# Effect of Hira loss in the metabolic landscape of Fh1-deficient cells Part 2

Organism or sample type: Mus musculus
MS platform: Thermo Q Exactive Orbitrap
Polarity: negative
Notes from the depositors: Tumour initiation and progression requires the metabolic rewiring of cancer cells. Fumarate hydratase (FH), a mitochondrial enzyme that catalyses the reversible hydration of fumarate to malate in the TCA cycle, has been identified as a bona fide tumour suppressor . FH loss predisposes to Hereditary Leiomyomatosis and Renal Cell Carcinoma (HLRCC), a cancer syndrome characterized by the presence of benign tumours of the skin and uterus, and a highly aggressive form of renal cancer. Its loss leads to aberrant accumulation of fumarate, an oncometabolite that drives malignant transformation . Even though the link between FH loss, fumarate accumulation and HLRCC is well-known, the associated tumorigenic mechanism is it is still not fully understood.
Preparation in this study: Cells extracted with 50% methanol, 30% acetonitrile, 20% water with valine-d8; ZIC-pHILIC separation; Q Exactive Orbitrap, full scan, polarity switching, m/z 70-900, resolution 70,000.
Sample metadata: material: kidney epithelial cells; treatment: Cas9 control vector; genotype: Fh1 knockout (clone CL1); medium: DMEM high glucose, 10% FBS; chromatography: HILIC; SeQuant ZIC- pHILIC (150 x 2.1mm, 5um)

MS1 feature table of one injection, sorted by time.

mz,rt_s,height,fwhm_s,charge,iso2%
214.948,443,2.2e5,27,-,-
277.033,443,1.0e5,15,-,-
660.201,443,8.5e4,9,-,-
73.030,444,7.3e5,22,-,-
360.131,444,3.7e5,16,-,-
442.162,444,3.2e5,42,-,-
405.192,444,2.3e5,48,-,-
247.040,444,1.5e5,22,-,-
214.995,444,1.4e5,6,-,-
86.025,444,1.3e5,14,-,-
154.928,444,1.0e5,21,-,-
217.044,444,8.2e4,10,-,-
121.030,445,1.0e6,19,-,-
215.025,445,9.0e5,17,-,-
113.025,445,7.6e5,7,1,-
143.035,445,4.5e5,29,-,-
119.035,445,4.2e5,29,-,-
215.063,445,3.7e5,17,-,-
71.014,445,3.2e5,20,-,-
217.021,445,3.1e5,14,1,-
308.058,445,2.0e5,31,-,-
310.130,445,1.6e5,37,-,-
217.062,445,1.5e5,21,-,-
259.130,445,1.3e5,6,-,-
279.099,445,1.3e5,32,-,-
261.055,445,1.1e5,26,-,-
478.139,445,9.2e4,10,-,-
217.038,446,8.0e5,5,-,-
215.066,446,4.3e5,24,-,-
293.011,446,2.3e5,16,-,-
215.054,446,2.2e5,19,-,-
323.079,446,1.2e5,30,-,-
215.047,448,4.6e5,22,-,-
136.863,448,1.2e5,35,-,-
476.142,448,9.5e4,35,-,-
443.079,448,8.1e4,20,-,-
217.019,449,3.4e5,24,-,-
205.083,449,2.8e5,30,-,-
232.094,449,1.6e5,26,-,-
168.836,449,1.1e5,30,-,-
211.084,449,1.0e5,22,-,-
422.159,449,9.2e4,11,-,-
216.994,449,8.3e4,19,-,-
150.889,449,8.1e4,19,-,-
170.997,450,1.1e6,45,-,-
449.114,450,9.0e5,30,1,40
391.155,450,6.9e5,24,1,-
205.053,450,1.8e5,20,-,-
242.052,450,1.3e5,35,-,-
195.051,450,1.3e5,30,-,-
316.140,450,1.1e5,20,-,-
200.174,450,8.7e4,10,-,-
283.030,451,9.7e5,27,-,-
212.024,451,9.4e5,30,-,-
247.061,451,6.1e5,51,-,-
441.081,451,2.6e5,21,-,-
329.153,451,2.4e5,34,-,-
216.099,451,2.0e5,24,-,-
139.007,451,1.8e5,24,-,-
216.997,451,1.6e5,24,-,-
509.069,451,1.6e5,15,-,-
242.104,451,1.6e5,16,-,-
507.072,451,1.5e5,22,-,-
427.131,451,1.3e5,21,-,-
214.071,451,1.1e5,26,-,-
216.943,451,9.3e4,20,-,-
215.070,453,2.4e5,15,-,-
215.121,453,2.1e5,24,-,-
202.084,453,1.5e5,31,-,-
198.072,453,1.5e5,17,-,-
253.999,453,1.3e5,21,-,-
98.974,453,1.2e5,11,-,-
252.066,453,1.2e5,21,-,-
96.966,453,9.9e4,9,-,-
383.123,454,9.4e5,21,1,-
246.110,454,5.4e5,32,1,-
273.101,454,5.3e5,30,-,-
282.034,454,2.9e5,20,-,-
275.098,454,2.0e5,29,-,-
368.117,454,1.9e5,13,-,-
170.833,454,1.5e5,53,-,-
180.074,454,1.4e5,25,-,-
377.149,454,1.3e5,10,-,-
217.065,454,1.1e5,14,-,-
265.148,454,1.1e5,29,-,-
241.094,454,1.0e5,21,-,-
217.038,455,8.1e5,11,-,-
319.007,455,4.9e5,22,1,43
306.077,455,4.5e5,37,-,-
215.015,455,3.6e5,9,-,-
168.078,455,3.2e5,24,-,-
180.060,455,2.9e5,8,-,-
249.058,455,2.7e5,34,-,-
361.008,455,2.5e5,22,-,-
215.056,455,2.1e5,7,-,-
250.050,455,1.5e5,33,-,-
217.012,455,1.3e5,6,-,-
244.119,455,1.2e5,31,-,-
399.097,455,1.1e5,15,-,-
96.960,455,1.1e5,14,-,-
196.074,456,4.2e5,21,-,-
201.088,456,3.0e5,29,-,-
178.054,456,2.3e5,43,-,-
175.072,456,1.8e5,26,-,-
297.981,456,1.6e5,26,-,-
318.010,456,1.3e5,25,-,-
162.041,458,3.5e5,30,-,-
361.141,458,3.1e5,16,-,-
295.984,458,2.2e5,32,-,-
215.016,458,1.9e5,9,-,-
242.115,458,1.6e5,24,-,-
182.070,458,1.3e5,20,-,-
94.925,459,1.0e6,22,-,-
180.075,459,1.8e5,19,-,-
108.902,459,9.1e4,19,-,-
245.114,459,9.1e4,25,-,-
180.080,459,8.9e4,19,-,-
196.065,460,1.1e6,54,-,-
188.093,460,6.5e5,28,-,-
145.062,460,3.3e5,21,-,-
208.935,461,9.6e5,25,-,-
210.932,461,3.6e5,30,-,-
146.082,461,2.7e5,21,-,-
163.040,461,2.0e5,29,-,-
330.919,461,9.7e4,15,-,-
417.180,463,4.9e5,23,1,29
205.075,463,4.3e5,28,1,43
226.109,463,2.6e5,23,-,-
328.169,463,1.5e5,26,-,-
181.063,463,1.2e5,19,-,-
209.934,463,1.0e5,19,-,-
287.052,463,9.0e4,20,-,-
104.035,463,8.1e4,6,-,-
121.030,464,8.7e5,6,-,-
132.946,464,5.3e5,29,-,-
78.959,464,1.4e5,26,-,-
87.045,465,1.0e6,14,-,-
312.909,465,1.0e5,21,-,-
119.050,465,9.0e4,20,-,-
134.943,466,1.9e5,33,-,-
252.942,466,1.4e5,23,-,-
347.138,466,1.4e5,25,-,-
174.947,469,2.1e5,23,-,-
198.954,469,1.5e5,21,-,-
216.056,469,1.4e5,11,-,-
241.145,469,1.2e5,30,-,-
172.958,470,1.1e5,24,-,-
232.925,470,9.5e4,23,-,-
114.031,471,7.1e5,15,-,-
289.070,471,1.5e5,20,-,-
158.034,471,1.4e5,14,-,-
286.912,471,1.1e5,33,-,-
94.925,473,1.1e6,20,-,-
193.013,473,1.1e6,15,-,-
195.010,473,3.7e5,15,-,-
97.004,474,3.1e5,14,-,-
96.967,474,1.3e5,14,-,-
132.886,474,8.7e4,25,-,-
94.981,478,5.5e5,6,-,-
165.034,478,5.4e5,18,-,-
87.045,479,8.3e5,8,-,-
98.974,479,1.7e5,33,-,-
96.973,480,1.4e5,20,-,-
96.960,481,9.4e4,16,-,-
285.046,484,2.1e5,20,-,-
129.092,488,7.0e5,6,-,-
87.009,488,6.2e5,84,1,-
73.030,490,4.3e5,9,-,-
217.034,490,1.1e5,16,-,-
207.068,492,1.5e5,25,-,-
219.034,492,1.1e5,26,-,-
83.025,492,9.6e4,8,-,-
98.974,493,1.6e5,11,-,-
217.015,495,1.8e5,19,-,-
128.030,495,8.4e4,19,-,-
129.056,497,4.2e5,142,-,-
217.040,497,2.9e5,20,-,-
87.009,498,5.8e5,5,-,-
112.986,498,3.3e5,24,-,-
83.025,498,1.5e5,5,-,-
217.018,498,9.2e4,16,-,-
70.946,500,3.2e5,20,-,-
250.976,500,1.2e5,19,-,-
87.045,502,7.2e5,11,-,-
115.040,502,3.5e5,8,-,-
98.974,502,1.8e5,9,-,-
376.119,503,4.5e5,10,1,-
96.973,503,1.5e5,19,-,-
838.008,503,1.1e5,11,-,-
115.004,507,5.3e5,15,1,-
288.877,507,1.4e5,43,-,-
354.986,507,1.3e5,18,-,-
330.482,507,1.1e5,5,-,-
128.030,507,1.0e5,15,-,-
694.667,507,8.9e4,10,-,-
355.984,507,8.4e4,13,-,-
108.920,507,8.3e4,20,-,-
140.976,508,5.8e5,21,-,-
142.973,508,5.8e5,20,-,-
195.976,508,5.1e5,20,-,-
72.943,508,4.6e5,18,-,-
70.946,508,3.9e5,9,-,-
193.979,508,3.7e5,19,-,-
87.973,508,2.6e5,20,-,-
197.973,508,2.6e5,16,-,-
301.983,508,2.0e5,25,-,-
144.970,508,2.0e5,23,-,-
89.970,508,1.9e5,20,-,-
192.067,508,1.9e5,30,-,-
248.979,508,1.6e5,25,-,-
303.980,508,1.5e5,16,-,-
125.946,508,1.2e5,19,-,-
74.940,508,1.2e5,21,-,-
246.982,508,1.1e5,18,-,-
462.990,508,1.0e5,9,-,-
409.987,508,1.0e5,11,-,-
328.485,508,9.8e4,19,-,-
319.241,508,8.1e4,20,-,-
162.041,509,1.0e6,10,1,-
164.012,509,3.6e5,25,-,-
197.093,509,2.5e5,44,-,-
126.031,509,2.4e5,321,-,-
112.999,509,2.2e5,48,-,-
329.483,509,1.4e5,16,-,-
356.983,509,1.3e5,5,-,-
123.949,509,1.3e5,26,-,-
166.009,509,1.2e5,24,-,-
183.082,510,1.1e6,34,1,-
129.092,510,1.1e6,23,-,-
88.004,510,7.2e5,29,-,-
105.019,510,6.3e5,34,-,-
102.020,510,3.3e5,29,-,-
101.024,510,2.7e5,20,-,-
286.880,510,1.7e5,40,-,-
132.030,510,1.5e5,18,-,-
112.986,512,3.6e5,24,-,-
129.019,512,3.1e5,90,-,-
146.046,512,3.0e5,33,-,-
128.892,512,2.9e5,8,-,-
130.889,512,2.6e5,48,-,-
170.102,512,1.7e5,6,-,-
401.216,512,1.2e5,9,-,-
152.072,512,8.9e4,69,-,-
156.030,512,8.8e4,29,-,-
164.039,513,1.2e6,5,-,-
121.030,513,1.1e6,8,-,-
211.001,513,9.9e5,6,-,-
73.030,513,7.8e5,10,-,-
285.046,513,7.2e5,6,-,-
175.072,513,7.0e5,6,-,-
132.946,513,6.2e5,6,-,-
116.035,513,5.2e5,70,-,-
188.093,513,5.2e5,9,-,-
178.051,513,4.5e5,54,-,-
115.051,513,4.3e5,6,-,-
139.985,513,4.0e5,6,-,-
287.052,513,3.5e5,11,-,-
75.009,513,3.5e5,50,-,-
174.947,513,3.3e5,5,-,-
232.094,513,3.2e5,5,-,-
214.049,513,2.9e5,5,-,-
202.083,513,2.7e5,8,-,-
286.912,513,2.5e5,5,-,-
241.094,513,2.5e5,6,-,-
142.051,513,2.3e5,67,-,-
158.082,513,2.2e5,67,-,-
290.088,513,2.2e5,9,-,-
277.087,513,2.2e5,5,-,-
284.049,513,2.0e5,5,-,-
259.130,513,1.9e5,15,-,-
131.046,513,1.9e5,6,-,-
209.071,513,1.8e5,6,-,-
144.067,513,1.8e5,89,-,-
207.068,513,1.7e5,6,-,-
146.082,513,1.6e5,5,-,-
252.066,513,1.4e5,5,-,-
78.959,513,1.3e5,8,-,-
218.103,513,1.1e5,31,-,-
228.099,513,1.0e5,5,-,-
232.925,513,9.9e4,9,-,-
347.103,513,9.4e4,6,-,-
131.071,513,8.9e4,44,-,-
302.136,513,8.2e4,4,-,-
208.935,514,9.8e5,6,-,-
129.056,514,5.7e5,97,1,-
304.016,514,5.1e5,10,-,-
306.013,514,4.3e5,9,-,-
181.029,514,4.2e5,8,-,-
210.932,514,4.1e5,6,-,-
161.057,514,4.0e5,15,-,-
273.101,514,3.6e5,9,-,-
246.047,514,3.5e5,9,-,-
363.972,514,2.6e5,8,-,-
217.040,514,2.0e5,6,-,-
361.975,514,1.7e5,9,-,-
515.104,514,1.7e5,10,-,-
187.097,514,1.5e5,48,-,-
517.101,514,1.4e5,9,-,-
136.863,514,1.3e5,19,-,-
275.098,514,1.2e5,10,-,-
575.060,514,1.1e5,6,-,-
191.056,514,9.4e4,6,-,-
573.063,514,8.1e4,9,-,-
283.264,515,8.7e5,44,1,-
98.025,515,8.3e5,9,-,-
260.998,515,2.9e5,10,-,-
417.180,515,2.7e5,10,1,34
457.146,515,2.3e5,11,-,-
329.153,515,2.1e5,10,-,-
209.066,515,1.9e5,10,-,-
205.071,515,1.7e5,11,-,-
152.872,515,1.4e5,11,-,-
122.025,515,1.1e5,43,-,-
459.142,515,1.1e5,10,-,-
154.869,515,1.1e5,9,-,-
331.150,515,9.7e4,10,-,-
244.068,515,9.7e4,13,-,-
328.169,515,9.3e4,8,-,-
217.066,515,8.4e4,6,-,-
202.998,515,8.1e4,10,-,-
440.165,517,6.2e5,10,1,31
371.137,517,5.7e5,11,-,-
404.189,517,5.1e5,13,1,-
132.868,517,4.6e5,20,-,-
149.046,517,3.0e5,9,-,-
262.996,517,2.8e5,10,-,-
170.833,517,2.7e5,14,-,-
172.830,517,1.9e5,11,-,-
216.088,517,1.0e5,11,-,-
168.018,517,9.8e4,6,-,-
366.016,517,9.0e4,13,-,-
233.078,518,5.1e5,9,1,-
154.037,518,2.7e5,13,-,-
134.865,518,2.4e5,20,-,-
135.895,518,2.0e5,15,-,-
419.204,518,1.7e5,13,-,-
370.141,518,1.5e5,10,-,-
144.030,518,1.4e5,30,-,-
82.954,518,1.1e5,9,-,-
365.969,518,8.1e4,8,-,-
87.009,519,6.7e5,25,-,-
335.050,519,5.0e5,8,-,-
256.237,519,2.7e5,71,-,-
159.066,519,2.3e5,66,-,-
168.836,519,1.8e5,13,-,-
130.957,519,8.1e4,6,-,-
98.025,520,8.5e5,9,-,-
115.040,520,6.0e5,40,-,-
136.892,520,5.4e5,18,-,-
85.030,520,5.3e5,16,-,-
197.808,520,9.2e4,18,-,-
159.103,520,8.4e4,28,-,-
82.030,520,8.4e4,46,-,-
372.141,520,8.1e4,9,-,-
169.834,522,4.5e5,15,-,-
167.837,522,4.5e5,16,-,-
171.831,522,2.2e5,15,-,-
132.900,522,1.1e5,15,-,-
241.218,522,1.0e5,59,-,-
137.892,522,8.5e4,15,-,-
173.829,522,8.1e4,11,-,-
106.041,523,2.9e5,10,-,-
109.041,523,1.5e5,14,-,-
139.023,523,8.7e4,35,-,-
224.013,524,2.0e5,21,-,-
100.986,524,1.8e5,39,-,-
226.010,524,8.4e4,13,-,-
377.143,525,1.6e5,29,-,-
206.047,525,1.2e5,26,-,-
199.134,525,9.9e4,49,-,-
87.009,527,6.7e5,8,-,-
185.155,527,3.8e5,220,-,-
784.151,527,2.9e5,15,1,12
71.014,527,2.9e5,6,-,-
74.991,527,2.4e5,52,-,-
248.973,527,2.3e5,44,-,-
369.099,527,2.1e5,13,-,-
221.150,527,9.9e4,25,-,-
168.050,528,3.1e5,67,-,-
245.114,529,5.4e5,14,-,-
219.186,529,1.1e5,20,-,-
153.072,529,8.7e4,26,-,-
101.024,531,8.4e5,11,-,-
119.035,531,6.3e5,10,-,-
369.121,531,6.1e5,22,1,-
277.051,531,2.3e5,25,-,-
73.030,532,9.2e5,16,-,-
85.030,532,7.2e5,11,-,-
140.072,532,5.4e5,21,-,-
130.087,532,4.6e5,83,-,-
368.125,532,1.8e5,19,-,-
125.097,532,1.5e5,57,-,-
241.145,532,1.3e5,49,-,-
169.123,532,1.2e5,41,-,-
391.572,532,8.5e4,13,-,-
71.014,533,6.7e5,6,-,-
122.033,533,1.3e5,49,-,-
108.022,533,9.2e4,27,-,-
192.051,534,3.2e5,10,-,-
202.084,534,2.1e5,15,-,-
